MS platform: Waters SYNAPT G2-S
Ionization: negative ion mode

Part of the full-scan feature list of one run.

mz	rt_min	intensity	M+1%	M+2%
460.096	5.60	1.8e2	-	-
297.981	5.61	7.5e2	-	-
405.213	5.61	4.2e2	-	-
134.061	5.61	4.0e2	-	-
358.874	5.61	2.9e2	-	-
528.253	5.61	1.6e2	-	-
138.002	5.62	6.6e2	-	-
443.227	5.62	4.8e2	-	-
405.210	5.62	3.5e2	-	-
513.251	5.62	2.7e2	-	-
758.340	5.62	2.6e2	-	-
598.849	5.62	1.5e2	-	-
695.418	5.64	2.5e2	-	-
196.920	5.64	2.4e2	-	-
396.209	5.64	1.4e2	-	-
644.286	5.64	5.0e2	-	-
584.376	5.64	4.9e2	-	-
548.111	5.64	4.5e2	-	-
485.308	5.64	3.1e2	-	-
228.893	5.64	2.1e2	-	-
134.987	5.64	1.9e2	-	-
633.119	5.64	1.9e2	-	-
502.134	5.65	4.5e2	-	-
891.946	5.65	3.6e2	-	-
595.044	5.65	3.3e2	-	-
386.938	5.65	3.3e2	-	-
537.008	5.65	2.5e2	-	-
1077.535	5.65	2.1e2	-	-
449.213	5.65	1.5e2	-	-
246.038	5.66	7.0e2	-	-
579.285	5.66	4.7e2	-	-
151.040	5.66	3.9e2	-	-
308.996	5.66	3.8e2	-	-
742.441	5.66	3.2e2	-	-
168.989	5.66	2.7e2	-	-
219.027	5.66	6.9e2	-	-
724.434	5.66	5.5e2	-	-
241.008	5.66	3.2e2	-	-
107.050	5.66	2.9e2	-	-
514.893	5.66	2.5e2	-	-
897.900	5.66	1.9e2	-	-
527.053	5.67	5.4e2	-	-
1058.522	5.67	4.6e2	-	-
523.110	5.67	4.2e2	-	-
466.264	5.67	3.5e2	-	-
280.998	5.67	3.2e2	-	-
184.950	5.67	2.8e2	-	-
281.107	5.67	2.5e2	-	-
238.932	5.67	2.0e2	-	-
217.108	5.67	2.0e2	-	-
180.990	5.67	1.7e2	-	-
186.928	5.67	1.6e2	-	-
599.316	5.67	2.4e2	-	-
519.221	5.67	2.4e2	-	-
802.157	5.67	2.2e2	-	-
528.257	5.67	6.8e2	83	-
161.036	5.67	3.0e2	-	-
328.902	5.67	2.9e2	-	-
908.392	5.67	2.7e2	-	-
462.875	5.67	2.1e2	-	-
284.110	5.67	1.9e2	-	-
1057.520	5.70	7.2e2	-	-
328.135	5.70	6.8e2	-	-
581.759	5.70	4.7e2	-	-
232.919	5.70	2.4e2	-	-
381.105	5.70	2.3e2	-	-
662.157	5.71	7.4e2	-	-
310.930	5.71	6.2e2	-	-
505.073	5.71	5.9e2	-	-
506.078	5.71	3.8e2	-	-
595.039	5.71	3.3e2	-	-
528.054	5.71	3.1e2	-	-
506.243	5.71	3.1e2	100	-
907.889	5.71	2.9e2	-	-
396.890	5.71	2.9e2	-	-
248.909	5.71	2.4e2	-	-
162.894	5.72	3.8e2	-	-
124.007	5.72	2.6e2	-	-
324.864	5.72	2.3e2	-	-
340.834	5.72	2.3e2	-	-
441.213	5.72	1.3e2	-	-
897.896	5.73	3.1e2	-	-
460.071	5.73	2.8e2	-	-
165.996	5.73	2.7e2	-	-
544.042	5.73	1.7e2	-	-
326.042	5.74	5.3e2	-	-
272.060	5.74	4.6e2	-	-
509.075	5.74	4.2e2	-	-
851.929	5.74	3.5e2	112	-
517.082	5.74	3.0e2	-	-
300.902	5.74	1.8e2	-	-
401.150	5.74	1.3e2	-	-
466.854	5.75	3.6e2	-	-
182.955	5.75	3.4e2	-	-
309.099	5.75	3.2e2	-	-
509.306	5.75	2.4e2	-	-
297.982	5.75	3.2e2	-	-
251.097	5.75	3.1e2	-	-
919.378	5.75	2.5e2	-	-
484.047	5.75	2.4e2	-	-
